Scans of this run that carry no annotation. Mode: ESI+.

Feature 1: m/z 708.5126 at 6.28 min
708.513 107
705.584 168
664.466 86
663.455 202
607.386 159
551.325 79
495.266 71
186.074 36
185.077 213
184.072 999

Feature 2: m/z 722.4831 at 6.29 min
686.443 323
685.436 999
666.486 113
663.457 119
607.396 67
585.519 53
542.494 70
361.272 78
337.281 73
184.072 97

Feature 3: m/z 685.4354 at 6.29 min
685.435 999
685.302 7

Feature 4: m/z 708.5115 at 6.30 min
708.512 128
705.575 112
704.590 119
664.452 128
663.452 264
607.390 118
495.269 84
186.075 93
185.076 163
184.073 999

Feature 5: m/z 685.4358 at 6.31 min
685.436 999
685.338 10
685.267 8

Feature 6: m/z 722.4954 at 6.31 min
687.444 50
686.437 263
685.437 999
667.501 49
666.484 83
664.452 76
663.455 116
607.386 53
585.520 60
542.494 68

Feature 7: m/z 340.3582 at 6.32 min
340.355 999
338.341 190
338.194 110
321.314 126
266.073 95
264.264 105
207.104 131
195.137 85
191.958 126
184.075 85

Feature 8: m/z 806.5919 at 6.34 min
804.552 30
185.076 59
184.073 999
146.981 11
124.999 13

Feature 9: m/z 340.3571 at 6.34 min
340.354 999
338.349 108
296.298 75
279.266 71
188.010 102
184.077 149
125.095 91
111.120 139

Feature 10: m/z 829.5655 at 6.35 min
829.555 999
770.479 426
769.476 744
649.517 314
646.487 377
645.484 579
623.498 182
184.072 866
165.114 164
146.981 221

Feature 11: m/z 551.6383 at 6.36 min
551.633 999
504.342 58
485.354 52
428.261 49
427.668 62
427.220 58
392.957 70
300.310 49
153.127 47
142.938 66

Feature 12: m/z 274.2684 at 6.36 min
151.112 999
106.084 915

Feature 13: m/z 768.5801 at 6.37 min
768.589 219
766.576 193
708.492 38
707.500 41
627.530 200
601.501 36
341.305 58
185.078 81
184.072 999
101.071 33

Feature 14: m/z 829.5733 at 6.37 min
773.508 110
771.481 127
770.490 321
769.481 759
650.511 147
649.520 152
646.489 255
645.487 678
184.073 999
146.982 234

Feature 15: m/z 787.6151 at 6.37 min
787.605 82
785.654 21
785.581 108
784.580 220
783.568 72
724.493 20
186.077 25
185.077 80
184.073 999
124.085 31

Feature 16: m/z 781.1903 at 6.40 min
781.186 173
779.538 35
778.542 58
723.496 36
721.478 27
599.494 30
597.478 27
185.076 64
184.073 999
146.982 55

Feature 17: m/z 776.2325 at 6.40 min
773.591 143
772.583 268
430.094 181
429.085 227
371.101 570
355.068 373
299.062 242
281.054 152
223.067 159
184.073 999

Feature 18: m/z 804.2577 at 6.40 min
745.484 12
621.489 15
496.345 12
185.076 58
184.073 999
146.978 10

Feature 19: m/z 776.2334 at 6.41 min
773.581 203
721.480 178
719.478 145
372.102 134
371.102 423
356.072 126
355.068 321
185.082 122
184.073 999
146.981 184

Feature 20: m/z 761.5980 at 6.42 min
761.591 137
759.575 92
758.572 198
185.076 50
184.073 999
124.998 13
101.070 29

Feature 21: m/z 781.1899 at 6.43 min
781.188 35
779.543 28
778.529 33
723.490 28
721.488 33
599.504 29
597.487 34
185.076 50
184.073 999
146.982 37

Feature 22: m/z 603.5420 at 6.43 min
603.546 999
601.531 780
601.477 387
494.379 122
361.898 111
320.100 119
264.164 108
257.104 89
246.993 91
179.003 130

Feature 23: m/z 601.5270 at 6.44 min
601.528 999
599.925 61
599.465 106
599.358 61
598.597 80
562.988 61
559.388 69
372.310 80
321.233 96
269.093 86

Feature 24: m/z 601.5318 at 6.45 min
601.529 999
599.514 70
580.547 48
563.516 47
548.522 47
531.222 53
434.527 46
237.238 47
195.100 60
80.949 59

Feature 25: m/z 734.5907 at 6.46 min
732.602 58
731.617 93
568.935 30
454.216 31
424.174 33
402.737 38
378.244 42
361.274 69
184.073 999
164.112 33

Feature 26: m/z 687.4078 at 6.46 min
685.848 13
685.528 22
685.436 999
685.217 14
684.466 12
675.537 12
645.869 13
625.581 11
558.434 15
519.268 17

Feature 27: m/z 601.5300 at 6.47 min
601.525 999
599.471 82
599.367 43
595.114 42
345.119 43
332.986 49
236.203 59
195.998 78
180.978 40
100.078 44

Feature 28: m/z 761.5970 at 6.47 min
761.589 111
759.571 52
758.568 153
185.076 55
184.073 999

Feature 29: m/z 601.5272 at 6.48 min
601.529 999
599.517 60
599.481 68
599.404 62
599.275 83
558.501 70
460.480 60
459.358 60
318.208 93
298.863 72

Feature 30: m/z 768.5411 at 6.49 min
766.592 149
765.555 54
708.492 37
629.538 89
628.544 216
627.535 512
361.270 37
341.303 151
185.078 48
184.073 999

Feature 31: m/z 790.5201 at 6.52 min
788.615 168
787.603 220
786.598 145
783.524 19
652.528 30
651.534 26
649.534 21
606.617 18
185.077 116
184.074 999

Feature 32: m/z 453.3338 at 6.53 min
453.335 999
451.367 52
451.295 41
367.219 43
351.147 42
324.211 48
237.022 43
205.022 48
188.038 65
187.036 504

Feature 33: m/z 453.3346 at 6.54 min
453.333 723
451.221 51
450.370 53
404.736 49
282.820 49
267.117 66
253.093 45
206.045 115
189.043 128
187.036 999

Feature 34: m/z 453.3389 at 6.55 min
453.333 771
451.224 88
436.415 129
381.689 81
302.826 86
242.839 136
187.036 999
186.144 111
90.977 190
80.945 79

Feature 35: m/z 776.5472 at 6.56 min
776.546 105
773.631 75
723.491 74
720.455 77
719.459 100
635.543 88
597.488 170
385.272 194
184.074 999
146.980 179

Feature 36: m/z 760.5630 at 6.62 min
758.577 127
757.554 20
756.549 14
185.074 77
184.073 999
124.999 14
101.070 11

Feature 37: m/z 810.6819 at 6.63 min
808.580 117
807.573 171
806.634 32
806.569 110
630.625 17
625.511 16
264.270 24
186.080 13
185.076 78
184.072 999

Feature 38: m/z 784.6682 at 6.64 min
782.571 605
781.555 66
780.548 45
724.498 45
723.492 64
599.501 47
577.521 39
264.268 37
185.074 66
184.073 999

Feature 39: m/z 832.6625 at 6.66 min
832.669 524
830.555 287
829.562 877
828.552 589
773.512 306
770.483 283
769.483 262
649.512 253
184.073 999
146.979 240

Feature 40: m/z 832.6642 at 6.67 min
832.664 477
830.555 215
829.554 738
828.547 549
773.505 186
649.509 263
646.496 290
645.492 182
184.073 999
146.981 152

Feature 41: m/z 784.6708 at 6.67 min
782.566 357
781.550 35
766.658 26
724.499 36
723.495 39
599.504 47
264.270 63
185.074 54
184.073 999
146.980 46

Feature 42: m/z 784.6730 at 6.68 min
782.568 564
781.565 80
766.662 43
723.497 43
605.618 36
604.612 37
599.508 40
185.077 91
184.073 999
146.982 57

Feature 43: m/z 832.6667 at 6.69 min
832.666 437
830.563 195
829.554 465
828.552 692
773.518 187
649.510 173
646.491 167
645.480 191
184.073 999
146.982 218

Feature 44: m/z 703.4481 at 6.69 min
703.447 52
607.387 18
409.304 14
364.265 14
337.274 85
263.230 16
185.074 82
184.074 999
86.101 16
80.948 14

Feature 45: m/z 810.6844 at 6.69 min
808.582 160
807.653 33
807.574 160
806.655 35
806.570 103
792.669 29
630.613 21
264.269 68
185.078 81
184.073 999

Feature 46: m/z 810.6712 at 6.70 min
808.583 130
807.645 35
807.572 173
806.649 28
806.573 101
793.686 23
792.664 28
630.625 29
185.078 76
184.073 999

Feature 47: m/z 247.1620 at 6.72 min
232.863 28
217.873 62
206.138 62
205.109 51
148.088 100
125.090 64
124.086 999

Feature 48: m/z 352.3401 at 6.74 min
352.337 502
350.196 153
330.331 512
329.329 999
310.343 119
169.139 109
145.105 215
93.037 147
85.004 119
75.027 125

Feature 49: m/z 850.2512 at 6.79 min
782.574 342
445.118 466
429.087 260
373.099 233
372.102 453
371.099 999
357.070 211
355.068 994
281.053 206
223.064 291

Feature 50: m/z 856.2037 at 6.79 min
856.209 999
854.563 183
447.116 149
373.106 254
372.099 109
371.103 149
359.031 141
357.065 259
356.067 172
355.065 149

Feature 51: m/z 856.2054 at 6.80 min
856.204 999
854.555 205
675.529 146
430.086 205
357.072 187
355.066 247
305.021 146
300.065 211
286.001 173
226.951 181

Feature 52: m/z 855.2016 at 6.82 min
855.203 999
851.522 116
783.564 201
521.163 117
503.116 149
430.082 112
372.111 112
371.107 354
357.066 185
355.071 245

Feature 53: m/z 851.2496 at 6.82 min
504.339 227
445.125 265
372.098 255
371.106 629
356.070 296
355.066 999
341.020 361
281.044 240
268.999 230
223.062 243

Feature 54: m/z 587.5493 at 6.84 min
587.549 999
585.539 208
584.580 92
520.268 52
494.962 54
360.741 49
299.148 75
177.092 54
125.090 60
80.948 52

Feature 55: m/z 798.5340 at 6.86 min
798.544 385
796.625 105
796.573 93
796.510 153
795.609 110
794.593 144
756.506 86
755.498 190
657.533 97
184.074 999

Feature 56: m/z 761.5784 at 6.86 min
761.585 177
759.571 61
758.568 112
185.077 58
184.073 999

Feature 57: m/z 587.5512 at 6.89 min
587.547 999
585.533 160
568.300 87
511.424 135
441.315 115
369.882 98
298.983 93
251.026 189
198.868 113
90.975 84

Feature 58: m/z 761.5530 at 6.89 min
759.569 56
758.569 124
185.076 89
184.073 999
124.999 11
101.074 11

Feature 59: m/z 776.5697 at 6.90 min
776.563 425
772.514 151
721.470 260
599.489 167
597.489 216
392.293 732
388.285 200
386.283 221
385.274 653
184.074 999

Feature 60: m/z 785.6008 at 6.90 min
783.574 178
782.568 383
724.492 43
723.491 43
600.504 31
599.503 68
185.076 46
184.073 999
146.982 40
125.002 32

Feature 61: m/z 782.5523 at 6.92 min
780.556 166
725.498 40
724.489 32
723.491 75
599.496 77
597.486 56
577.521 31
185.077 89
184.073 999
146.982 68

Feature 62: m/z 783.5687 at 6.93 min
783.573 382
781.560 61
780.549 207
725.565 36
723.498 73
721.477 41
599.499 76
185.073 57
184.073 999
146.981 50

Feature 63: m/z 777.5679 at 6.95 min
774.548 121
721.477 125
599.502 166
598.489 116
597.484 154
577.516 137
392.298 125
386.276 182
385.275 265
184.075 999

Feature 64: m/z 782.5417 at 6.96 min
780.552 159
779.542 34
778.532 31
724.496 58
723.488 88
599.504 79
598.482 33
185.077 66
184.073 999
146.982 65

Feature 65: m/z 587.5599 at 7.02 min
585.482 624
584.799 811
378.972 666
302.305 624
296.861 624
266.246 708
221.049 999
198.871 645
142.112 708
80.946 936

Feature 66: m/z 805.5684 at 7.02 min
747.508 25
745.475 58
625.523 44
623.520 25
621.477 84
601.519 27
207.950 49
185.080 37
184.074 999
146.980 37

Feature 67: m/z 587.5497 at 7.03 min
587.551 999
585.542 132
585.512 76
302.170 62
299.138 128
296.860 64
294.938 68
255.084 74
248.865 118
206.897 82

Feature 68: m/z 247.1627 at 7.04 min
230.144 32
206.139 76
189.115 33
165.115 112
148.082 28
132.993 38
125.088 125
124.086 999
116.945 39
80.946 64

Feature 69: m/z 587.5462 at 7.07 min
587.547 999
585.446 118
545.308 152
530.393 109
300.142 143
299.142 118
248.858 140
227.136 109
216.935 102
80.946 230

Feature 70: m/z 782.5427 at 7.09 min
780.550 147
778.539 38
724.492 48
723.498 95
721.489 40
599.502 64
577.514 42
185.075 68
184.073 999
146.981 61

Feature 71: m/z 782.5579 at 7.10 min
782.567 949
780.553 154
724.487 40
723.493 78
721.471 33
599.500 92
577.516 28
185.075 49
184.073 999
146.983 99

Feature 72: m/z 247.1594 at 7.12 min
242.872 45
235.905 57
206.141 106
182.976 62
148.086 104
125.094 38
124.086 999
104.987 49
83.058 42
80.946 168

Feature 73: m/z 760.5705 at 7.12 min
758.565 108
757.577 17
756.558 10
496.347 21
206.895 13
185.078 56
184.073 999
146.086 11

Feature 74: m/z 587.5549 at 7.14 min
587.549 999
585.463 127
584.845 83
398.828 80
299.145 98
296.872 114
208.880 96
184.870 83
82.944 78
80.946 140

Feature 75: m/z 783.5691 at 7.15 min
783.572 288
781.556 46
780.554 96
724.488 29
723.497 54
599.505 35
577.515 27
185.079 38
184.073 999
146.981 66

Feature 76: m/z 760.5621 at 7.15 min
758.579 108
757.550 30
756.551 17
185.076 40
184.073 999

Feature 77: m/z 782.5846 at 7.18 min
780.553 154
724.509 26
723.504 76
721.464 31
599.510 54
577.511 20
185.077 62
184.073 999
146.982 76
86.097 21

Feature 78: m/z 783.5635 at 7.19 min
783.573 326
781.554 46
780.547 79
724.495 26
723.489 74
599.512 37
185.077 56
184.073 999
146.981 49
86.096 46

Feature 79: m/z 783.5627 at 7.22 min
783.570 257
781.556 39
780.560 51
724.496 41
723.488 60
721.480 27
599.504 46
185.074 28
184.073 999
146.979 60

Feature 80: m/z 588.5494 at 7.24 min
588.552 999
585.534 330
354.916 216
353.273 205
348.286 178
327.336 194
300.126 167
227.926 178
158.970 265
142.938 194

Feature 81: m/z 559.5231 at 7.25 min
559.525 999
557.471 99
513.188 99
352.898 93
352.802 87
276.878 96
225.881 114
223.881 129
223.019 99
104.992 87

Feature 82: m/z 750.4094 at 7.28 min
712.374 280
711.378 277
710.389 257
709.379 999
706.494 109
660.464 109
611.538 104
495.233 102
363.286 155
355.151 107

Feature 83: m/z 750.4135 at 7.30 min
712.386 220
711.381 375
710.375 209
709.375 999
611.547 84
364.292 89
363.255 76
284.815 71
216.923 73
184.077 129

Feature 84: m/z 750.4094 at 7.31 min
712.382 202
711.379 709
710.383 877
709.383 999
695.349 174
693.347 210
692.509 126
195.098 100
184.072 112
101.070 94

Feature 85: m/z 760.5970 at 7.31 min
758.567 114
757.576 12
198.856 11
185.078 66
184.073 999
101.071 19

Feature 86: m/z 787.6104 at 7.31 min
787.599 133
785.584 99
784.584 229
783.571 195
725.501 18
724.510 16
185.076 139
184.073 999
183.987 16
125.000 19

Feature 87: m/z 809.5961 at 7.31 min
809.591 104
807.565 91
806.574 295
805.560 128
746.481 64
623.491 61
622.497 51
185.075 87
184.072 999
146.982 77

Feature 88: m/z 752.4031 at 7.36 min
713.391 99
712.379 338
711.383 568
710.382 599
709.377 999
695.346 108
694.354 59
693.351 127
692.510 61
184.073 328

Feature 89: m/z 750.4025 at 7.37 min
712.376 162
711.383 751
710.383 479
709.381 999
695.348 92
693.346 149
465.246 59
361.279 68
281.068 55
184.072 140

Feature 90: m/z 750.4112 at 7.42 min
712.389 210
711.382 514
710.387 427
709.382 999
695.359 99
694.355 50
693.354 153
653.321 77
216.929 70
184.071 67

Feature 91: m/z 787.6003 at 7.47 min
787.601 34
785.582 34
784.577 108
783.570 151
185.075 94
184.073 999
166.062 20
146.981 40
124.999 53
86.096 20

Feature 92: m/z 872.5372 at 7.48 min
872.538 390
808.586 108
806.554 131
805.555 474
804.552 999
746.493 144
745.472 261
622.486 157
621.483 300
146.982 274

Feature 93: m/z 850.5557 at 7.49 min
850.553 812
795.489 143
784.574 238
783.568 521
782.573 999
780.582 173
724.494 214
723.497 600
577.515 215
146.981 427

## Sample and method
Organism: Homo sapiens
MS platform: maXis
Preparation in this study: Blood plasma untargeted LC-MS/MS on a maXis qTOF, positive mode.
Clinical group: after antibiotics
Method: LC-MS/MS positive mode maXis
Time: 060 min after dosing
Treatment: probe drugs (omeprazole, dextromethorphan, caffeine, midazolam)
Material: blood plasma
Title: INN - Drug Metabolism Blood
Keywords: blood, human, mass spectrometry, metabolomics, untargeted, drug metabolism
